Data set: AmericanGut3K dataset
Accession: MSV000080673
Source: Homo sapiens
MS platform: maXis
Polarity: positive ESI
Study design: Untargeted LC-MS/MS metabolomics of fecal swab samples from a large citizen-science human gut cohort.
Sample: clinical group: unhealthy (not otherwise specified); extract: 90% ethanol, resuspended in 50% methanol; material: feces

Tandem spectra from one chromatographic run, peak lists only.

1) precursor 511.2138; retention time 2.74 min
509.2206 100
511.2130 84
451.2164 10
410.7771 5
452.2185 4
163.0342 4
278.0977 4
450.9870 4
259.9852 3
278.8602 3
422.7955 3
445.0114 3
481.2642 3
359.9029 3
393.2068 3
247.0817 3
275.0174 3
380.1065 3
319.1396 3
417.7697 3
159.0372 2
211.0709 2
181.0426 2
234.0706 2
371.1601 2
443.7779 2
508.9052 2
277.0958 2
354.0829 2
377.1239 2
377.1597 2
416.2612 2

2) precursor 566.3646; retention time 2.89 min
564.3591 100
547.3323 66
133.0855 31
89.0596 30
548.3354 17
177.1125 16
566.3635 5
221.1402 4
549.3362 3
87.0441 3
503.3027 2

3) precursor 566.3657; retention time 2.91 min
564.3578 100
547.3334 61
89.0595 30
133.0856 29
177.1121 18
548.3378 18
566.3677 5
549.3367 4
221.1388 4
265.1643 3
353.2191 3
87.0446 3
503.3065 2

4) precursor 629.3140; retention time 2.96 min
629.3154 100
627.3210 64
315.6619 2
315.1589 2
627.2194 1

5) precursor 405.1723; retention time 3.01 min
405.1743 100
165.1113 10
261.0778 10
380.9770 8
369.1786 7
374.1859 7
133.0865 7
380.0783 7
111.0814 6
195.1118 6
303.1035 6
223.0028 6
281.1176 6
319.1909 5
336.9503 5
357.1578 5
272.9372 5
319.2178 5
359.1764 5
198.9796 5
324.8934 5
358.9870 5
184.0098 5
251.1706 5
207.0530 4
245.9364 4
211.0092 4
284.0924 4
323.0497 4
356.8461 4
371.2221 4
376.9304 4
400.1288 4

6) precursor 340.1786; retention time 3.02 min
340.1786 100
338.1780 3
144.0749 1
337.6701 1
338.6742 1
89.0598 1
133.0826 1
177.1116 1
263.1161 1
337.1667 1
129.0302 1
167.0166 1
328.9800 1
166.0923 1
90.0638 1
280.8210 1
150.0951 1
316.1601 1
329.1892 1
210.1183 1
304.8127 1
329.6875 1
146.0010 1

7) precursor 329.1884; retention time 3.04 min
89.0588 100
166.0892 57
144.0772 51
133.0858 49
177.1128 33
188.1030 14
221.1371 11
210.1158 10
217.1046 10
90.0631 9
309.1665 6
232.1306 6
134.0917 6
122.0654 5
238.9266 4
303.1410 4
131.0737 4
175.0977 3
111.0787 3
305.1567 3
329.1882 3
311.1036 3
224.1515 3
296.6789 3
205.1456 3
307.1454 3
176.1005 3
189.1657 3
265.1602 3
285.1653 3
261.1353 2
287.1359 2
307.1045 2
84.9502 2
199.1328 2

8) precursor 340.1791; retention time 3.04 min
340.1796 100
338.1726 4
166.0930 2
89.0616 1
338.6682 1
133.0853 1
177.1138 1
337.6638 1
318.1591 1
144.0774 1
265.1461 1
329.6920 1

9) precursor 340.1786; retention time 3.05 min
340.1798 100
338.1671 4
89.0585 3
338.6566 2
193.0436 1
337.1652 1
337.6670 1
228.1240 1
251.0819 1
139.0490 1
167.0925 1
235.0797 1
186.0189 1
116.0662 1
122.0591 1
139.0757 1
293.1463 1
250.9740 1
188.1065 1
133.0846 1
266.1254 1
281.0979 1
330.1815 1
331.1764 1
276.9398 1
173.1157 1

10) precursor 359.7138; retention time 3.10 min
89.0588 100
166.0904 56
133.0858 53
188.1053 48
144.0751 45
351.7050 33
177.1129 31
351.1996 31
210.1164 30
337.1666 22
189.0457 16
233.0692 12
232.1278 12
251.0833 12
254.1413 11
196.0918 10
277.0968 10
321.1256 10
155.0981 9
262.1219 9
265.1611 9
240.1150 8
134.0884 8
178.1167 7
164.0415 6
161.0643 6
287.1513 6
173.0813 6
254.9212 6
205.0885 5
222.1333 5
218.1043 5

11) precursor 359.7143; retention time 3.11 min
188.1063 100
89.0589 97
133.0845 97
144.0769 84
351.1973 74
166.0900 70
210.1147 50
337.1708 34
207.0541 32
277.0982 31
221.1379 29
233.0673 27
183.0811 21
177.1113 20
261.1283 19
262.1091 18
151.0674 18
145.0186 18
251.0802 17
283.1916 17
232.1236 16
351.7069 15
307.1728 15
352.2034 15
337.6697 14
333.6782 13
155.1030 13
344.4225 13
165.0911 12
161.0577 12
218.0936 12
255.1481 12

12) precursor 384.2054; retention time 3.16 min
384.2054 100
133.0851 6
89.0593 4
381.6994 4
144.0777 3
210.1155 3
166.0914 3
177.1099 3
382.1949 3
373.7189 2
134.0915 2
232.1341 1
188.1018 1
373.2086 1
374.2143 1
178.1156 1
90.0617 1
131.0697 1
277.0932 1
105.0784 1
221.1414 1
329.1933 1
229.9709 1
164.1065 1
379.1113 1
382.6990 1
239.1473 1

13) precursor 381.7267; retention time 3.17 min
89.0596 100
133.0853 51
144.0753 40
210.1160 40
177.1113 36
188.1021 33
166.0908 24
373.7141 22
277.0939 20
373.2151 20
103.0369 17
232.1255 16
360.1886 15
221.1395 13
233.0704 12
91.0640 11
359.1755 10
183.9518 9
147.0646 9
178.1191 9
235.0578 9
145.0185 8
207.0558 8
239.1295 8
321.1196 8
153.0806 8
126.0415 8
235.1181 7
242.1877 7

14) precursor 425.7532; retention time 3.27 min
133.0858 100
89.0586 96
417.2369 77
166.0908 69
188.1042 57
210.1191 53
144.0775 52
232.1291 38
177.1105 32
221.1387 28
418.2418 23
417.7450 21
261.1335 20
254.1437 15
403.2001 13
147.0637 12
233.1308 12
217.1055 12
90.0611 11
117.0872 11
173.0782 11
239.1191 11
180.1007 10
395.2288 10
353.8653 9
124.0766 9
406.7568 9
284.1350 8

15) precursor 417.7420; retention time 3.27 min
89.0589 100
133.0868 79
177.1118 43
221.1353 38
144.0779 38
188.1015 36
210.1171 29
166.0899 25
232.1281 22
131.0677 13
155.0975 11
87.0425 10
247.0785 9
197.1063 9
276.3056 9
338.8552 9
143.9074 8
189.0800 8
217.1110 8
175.0927 8
201.1035 8
254.1487 7
178.1102 7
279.0852 7
362.1988 7
91.0669 7
257.1700 7
265.1617 7
409.1995 7
90.0623 6
329.8309 6

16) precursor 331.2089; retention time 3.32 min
331.2088 100
329.1917 12
126.0923 2
212.1083 2
180.9869 2
249.1554 2
209.0466 2
189.0090 1
329.1177 1
145.0182 1
227.1120 1
279.0602 1
199.1435 1
273.1506 1
327.0225 1
184.0086 1
307.2151 1

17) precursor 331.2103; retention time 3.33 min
331.2101 100
329.1953 16
299.1441 2
244.9832 2
283.1259 2
308.0446 1
129.0628 1
293.1408 1
329.2566 1
261.9290 1
266.8394 1
235.0815 1
175.0709 1
189.0107 1
284.0583 1
270.1400 1
199.0958 1
313.1761 1
309.0422 1

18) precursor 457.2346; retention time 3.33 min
457.2350 100
89.0598 51
177.1129 30
133.0856 23
221.1378 19
199.1253 11
446.2397 11
166.0919 11
243.1581 10
155.0984 9
232.1308 9
446.7482 9
450.2840 9
175.1000 8
254.1420 7
134.0926 7
124.0815 6
80.0523 6
87.0455 6
455.2211 6
103.0769 6
454.7254 5
131.0721 5
283.1394 5
133.0589 5
195.0919 5
137.0649 5
268.8079 5
265.1518 4
447.7342 4
454.2245 4
231.1617 3
252.1596 3
151.0720 3
450.7464 3

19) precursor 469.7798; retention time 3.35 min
133.0858 100
461.2661 85
89.0597 62
188.1025 30
177.1110 28
166.0892 25
461.7651 20
210.1195 17
221.1384 17
450.2741 16
232.1369 16
254.1426 13
276.1553 13
263.1486 11
450.7697 11
458.7918 10
451.2800 10
134.0870 10
295.6934 10
243.1505 9
189.0525 8
298.6791 7
144.0779 6
462.2762 6
219.1161 6
117.0902 6
173.0792 6
210.0657 5

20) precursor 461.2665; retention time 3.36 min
133.0851 100
89.0595 65
188.1033 39
166.0898 37
177.1126 33
144.0779 27
210.1155 27
232.1326 13
221.1375 11
254.1429 11
461.2608 11
199.1245 10
155.1026 8
265.1652 7
175.0966 6
309.1889 5
90.0618 4
87.0439 4
102.0666 4
287.1740 4
178.1179 4
134.0888 4
219.1227 4
124.0800 3
232.0894 3
276.1605 3
261.1290 3
243.1543 3
451.2799 3
103.0730 3
176.1005 3
168.1051 3
450.2739 3
327.2006 3

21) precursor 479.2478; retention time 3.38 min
479.2502 100
89.0592 41
177.1118 18
133.0868 15
477.2428 11
221.1365 11
199.1327 9
472.2877 8
476.2318 8
476.7421 8
102.0691 7
468.2588 7
188.1063 6
134.0930 6
232.1301 6
207.1269 5
217.1043 5
276.1619 5
103.0399 5
155.0978 4
239.1153 4
80.0541 4
472.7823 4
107.0781 4
379.1861 4
251.0721 4
417.1382 4
151.0659 4
337.1599 4
418.1209 4
124.0786 3
247.0746 3
340.0130 3

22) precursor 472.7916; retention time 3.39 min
133.0857 100
89.0595 66
177.1124 43
221.1410 28
155.1002 23
102.0681 21
80.0543 15
124.0804 14
199.1242 14
243.1530 9
134.0897 9
146.0939 9
265.1669 7
168.1053 6
222.1420 6
90.0625 6
131.0690 6
164.1045 6
309.1864 6
142.0906 5
159.1023 5
190.0674 5
178.1180 4
181.0649 4
195.1198 4
232.1315 4
239.1543 4
87.0437 4
201.1127 4
283.1838 3
103.0388 3
471.2730 2
132.0744 2
156.0995 2
443.9110 2
462.3051 2

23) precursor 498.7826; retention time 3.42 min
89.0593 100
177.1111 70
490.2706 46
490.7753 41
133.0884 40
124.0797 32
266.1744 32
261.1306 30
239.1226 29
221.1402 28
497.2072 27
199.1299 25
265.1630 24
136.0062 22
443.2822 22
490.7437 22
158.1035 21
233.8969 20
217.1022 19
446.7484 19
80.0536 19
319.1281 19
144.0773 18
182.0582 18
239.1853 18
474.4920 18
168.0551 17
200.1109 17
435.7527 17
135.9919 16
162.0856 16
210.1301 16
99.9851 16
467.2718 16

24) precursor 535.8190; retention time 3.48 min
133.0856 100
527.3089 86
89.0593 69
535.8153 58
177.1133 50
254.1421 48
210.1174 30
188.1062 26
527.8083 26
166.0891 24
221.1369 20
298.1673 17
276.1569 17
144.0766 15
232.1299 12
517.3251 10
533.3460 9
218.1028 9
193.0523 9
134.0903 8
524.8363 8
419.2283 7
295.7120 7
528.3117 6
146.0949 6
298.6722 6
528.8236 6
124.0806 6

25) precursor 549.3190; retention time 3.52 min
133.0858 100
89.0593 71
177.1122 50
188.1037 33
166.0913 30
144.0763 29
221.1382 26
210.1156 22
254.1407 17
549.3220 14
276.1566 12
87.0456 10
546.8287 9
232.1324 9
547.3305 7
353.2152 7
102.0671 7
199.1283 7
309.1910 6
175.0938 6
546.2913 5
265.1696 5
243.1502 5
107.0714 5
506.2945 4
155.0962 4
320.1820 4
135.0977 3

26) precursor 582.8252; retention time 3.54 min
582.8245 100
579.8423 31
133.0851 25
89.0592 20
571.3334 20
580.3477 16
571.8401 14
166.0925 14
177.1098 9
210.1159 8
188.1020 8
232.1277 7
579.3190 7
572.8389 5
580.8577 5
572.3429 5
221.1369 5
254.1423 4
581.3237 4
298.1709 3
144.0772 3
342.2118 3
276.1580 3
178.1169 3
215.0589 3
321.2001 2
527.3180 2
199.0923 2

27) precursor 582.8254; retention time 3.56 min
582.8262 100
579.8431 30
133.0869 28
89.0603 17
177.1121 16
580.3467 15
571.3327 11
571.8317 9
221.1402 8
199.1248 7
579.3088 6
166.0920 6
210.1185 6
254.1472 6
102.0672 5
581.3126 5
572.3362 4
580.8328 4
124.0824 3
298.1669 3
233.0689 3
287.1373 3
298.6881 3
87.0457 3
222.1402 3
355.2325 3
305.1688 3
527.3051 3
243.1497 2
144.0789 2

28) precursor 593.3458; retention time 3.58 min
89.0594 100
133.0854 98
177.1143 58
188.1035 29
166.0897 19
232.1318 19
254.1434 18
144.0763 17
221.1379 15
210.1174 11
593.3397 11
589.8173 11
265.1658 11
591.3679 10
87.0453 10
276.1570 9
590.3185 9
309.1880 8
124.0814 7
179.1150 6
590.8613 6
199.1257 5
243.1542 5
569.3152 5
146.0958 5
159.1033 5
107.0736 4
131.0698 4
525.2864 4
241.1319 4
510.3069 4

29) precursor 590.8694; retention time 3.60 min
133.0872 100
89.0602 63
177.1137 37
175.0981 21
221.1403 20
166.0959 19
589.3170 19
87.0457 18
117.0920 18
210.1154 16
243.1508 15
590.8687 15
144.0785 14
199.1272 14
276.1551 12
124.0804 11
102.0694 10
263.1465 10
90.0647 9
137.0620 9
162.0816 9
197.0992 9
153.0858 8
382.8448 8
582.3260 8
220.1252 8
103.0370 8
89.0107 8
134.0937 8
287.6884 8
340.2174 8
344.8394 8
188.1975 7
519.1099 7
569.3400 7
287.1848 7

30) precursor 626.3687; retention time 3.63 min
623.0311 100
624.0342 24
133.0855 19
89.0593 16
177.1121 10
541.0074 8
221.1396 8
624.3680 7
623.8712 7
199.1253 7
622.0284 5
243.1511 5
477.0092 4
615.8694 4
102.0687 3
393.9701 3
245.9383 3
615.3515 3
124.0795 3
289.9417 3
559.0161 3
265.1673 3
455.9888 3
246.9241 3
413.9773 3
287.9481 3
332.9562 2
228.9220 2
290.9261 2
331.9542 2
247.9328 2
166.0909 2
333.9559 2

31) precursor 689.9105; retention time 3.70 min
689.9121 100
89.0593 96
133.0848 67
221.1374 36
681.4011 35
687.4238 34
177.1066 33
682.4041 29
681.9030 27
667.5165 26
124.0789 24
155.0993 24
622.0323 24
687.9456 22
199.1392 20
678.9162 20
436.5124 19
602.0349 19
90.0682 18
327.2079 16
303.9535 16
540.3331 16
178.1131 15
600.6340 14
687.2973 14
382.0498 13
102.0708 13
237.0706 13
601.8467 13
298.1706 12
151.0970 12
501.9268 11
505.3018 11
351.2101 11
416.0136 11
665.9963 11

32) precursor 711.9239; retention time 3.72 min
711.9250 100
709.4502 34
709.9523 31
133.0853 21
89.0596 17
700.9367 15
703.4060 13
188.1073 13
177.1153 12
232.1293 10
692.9103 8
90.0617 8
254.1361 7
701.4205 7
703.9167 7
210.1226 6
221.1490 5
275.1765 5
704.8859 5
461.2687 5
344.2256 5
459.8784 5
155.0959 5
175.0967 5
256.9802 5
283.1722 5
602.8645 5
701.9439 5
702.8474 5
481.2721 4
494.3125 4
710.0616 4

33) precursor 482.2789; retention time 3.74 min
133.0850 100
89.0589 87
166.0897 42
144.0788 33
177.1132 29
221.1403 28
80.0537 27
199.1284 27
188.1051 19
131.0723 15
102.0683 15
124.0828 15
155.0991 12
175.0977 11
174.0704 10
178.1174 10
287.1781 10
146.0951 8
210.1142 8
393.1995 8
469.2797 8
181.9291 7
249.7343 7
436.2300 7
232.1319 6
328.2030 6
211.0994 6
301.8463 6
233.7851 6
391.1909 6
479.8948 6
111.0705 6

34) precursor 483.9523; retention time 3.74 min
89.0596 100
133.0848 87
177.1121 69
166.0901 39
124.0800 37
221.1371 33
102.0672 26
199.1247 22
482.2579 21
144.0752 20
155.0993 15
80.0566 14
210.1200 14
265.1620 13
188.1040 11
175.0981 11
283.1813 10
481.9261 10
168.1078 10
276.1538 9
161.1141 9
87.0457 8
243.1525 8
207.0536 8
131.0720 7
254.1420 7
353.2189 7
146.0896 6
206.0802 6
262.1228 6
104.0169 6
213.7885 6
471.0952 6
113.0565 6
135.0995 6
139.0691 6

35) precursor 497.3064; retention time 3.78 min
215.1282 100
133.0855 94
89.0595 71
177.1131 54
155.0995 42
166.0899 36
479.2840 34
221.1375 30
188.1011 28
303.1833 25
124.0799 24
144.0789 15
175.0955 15
102.0671 12
168.1120 12
217.1334 12
131.0728 11
216.1313 11
254.1503 11
199.1256 9
435.2579 8
197.1171 8
80.0527 8
480.2951 8
87.0407 7
186.1182 7
489.9660 7
437.2356 7
134.0885 7
259.1564 6
391.2335 6
309.1960 6
277.0967 6
447.2862 5

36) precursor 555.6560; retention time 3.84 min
215.1283 100
89.0600 31
133.0853 26
523.3112 23
541.3157 19
188.1022 18
166.0896 18
254.1387 11
550.3073 10
177.1130 10
144.0766 9
259.1552 9
210.1163 8
315.1114 8
199.0918 7
243.1617 7
131.0682 7
323.8469 6
303.1767 6
241.1319 5
146.0746 5
553.3173 5
232.1298 5
436.2150 5
129.0845 5
353.2121 5
353.8780 5
87.0423 4
512.5298 4
269.8344 4

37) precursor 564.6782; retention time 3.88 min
133.0857 100
89.0596 78
177.1131 43
199.1257 31
221.1406 22
102.0702 18
243.1545 17
155.0975 15
146.0950 12
164.1039 11
124.0829 11
166.0909 10
80.0555 9
276.1548 9
222.1404 9
178.1122 8
168.1089 8
103.0373 8
265.1683 7
87.0454 7
134.0857 6
561.3158 6
219.1206 5
441.2761 5
562.3322 5
163.0258 5
185.1366 5
274.1834 5
482.2938 5
485.2940 5
309.1987 4
175.0983 4
394.7121 4
411.0836 4
113.0609 4
235.8172 4

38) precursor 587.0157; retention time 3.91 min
177.1123 100
89.0588 73
133.0846 61
124.0822 28
155.1012 26
252.1532 22
215.1308 20
146.0942 19
567.3379 19
579.3239 18
242.1358 16
409.2355 16
175.0975 15
212.1236 15
367.3546 15
584.9932 14
102.0679 14
221.1311 14
131.0756 13
199.0910 13
199.1262 13
204.9855 13
145.0251 13
276.1543 13
259.1494 13
90.0650 12
558.0183 12
168.1069 12
107.0883 12
111.0767 12
135.1062 12
185.1146 12
267.1833 12
122.0624 11
181.0658 11
349.1818 11

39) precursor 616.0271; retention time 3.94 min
133.0858 100
89.0594 39
146.0941 31
245.9377 30
254.9260 23
540.0105 22
188.1028 21
185.9466 21
210.1156 21
267.9436 21
616.0256 21
177.1145 20
221.1397 20
413.9770 19
166.0952 18
269.9409 17
287.1724 17
244.9240 17
103.0401 16
199.0950 16
87.0475 16
614.0000 15
331.9553 15
227.9281 15
290.9262 15
229.9239 14
309.9504 14
287.9441 14
113.0611 13
144.0734 13
241.9470 13
276.1548 13
351.9682 12
475.9898 12
225.9322 12
102.0662 11

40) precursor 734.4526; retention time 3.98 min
734.4596 100
215.1298 77
133.0874 24
89.0600 20
216.1272 19
197.1156 11
259.1501 10
303.1815 10
177.1093 8
241.1460 7
217.1304 6
475.4747 6
131.0689 5
295.6917 5
321.1523 5
515.9850 5
147.1149 4
385.3148 4
417.2479 4
597.1009 4
350.1651 4
699.4523 4
137.0974 4
372.2393 4
678.3872 4
719.4408 4
119.0361 4
171.0962 4
378.8126 4
461.2707 4
499.0557 4
159.9935 4
181.0935 4
479.2526 4
489.2792 4
731.3116 4
